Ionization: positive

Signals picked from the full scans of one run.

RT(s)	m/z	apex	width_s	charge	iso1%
730	340.360	1.7e1	6	-	-
730	156.984	1.2e1	4	-	-
730	108.021	3.0e0	6	-	-
730	256.913	3.0e0	7	-	-
731	261.236	7.0e0	3	-	-
731	401.301	3.8e1	8	-	-
731	402.295	1.7e1	3	-	-
731	423.328	1.3e1	3	-	-
731	137.967	8.1e0	7	-	-
732	440.371	2.8e1	3	-	-
732	140.998	2.1e1	4	-	-
732	349.297	9.1e0	3	-	-
732	101.977	4.1e0	3	-	-
732	357.264	3.7e1	8	-	-
733	371.282	1.8e1	11	-	-
733	171.959	2.0e0	4	-	-
733	299.886	3.0e0	5	-	-
734	169.977	8.1e0	2	-	-
734	350.344	7.1e0	5	-	-
734	149.950	1.0e1	6	-	-
735	100.968	7.1e0	7	-	-
735	102.135	6.1e0	4	-	-
735	108.968	4.3e0	5	-	-
736	128.955	2.3e1	18	-	-
736	341.367	6.1e0	3	-	-
737	143.964	3.2e1	15	-	-
738	313.931	5.1e0	5	-	-
738	223.994	1.3e1	13	-	-
738	142.996	1.0e1	9	-	-
738	433.241	6.1e0	4	-	-
738	149.038	4.1e0	5	-	-
738	498.693	2.0e0	4	-	-
739	130.013	5.1e0	5	-	-
739	139.026	3.0e0	3	-	-
739	111.980	1.2e1	10	-	-
739	102.509	5.1e0	5	-	-
739	103.965	4.1e0	4	-	-
740	158.004	1.2e1	9	-	-
740	102.504	5.1e0	5	-	-
740	102.130	5.1e0	4	-	-
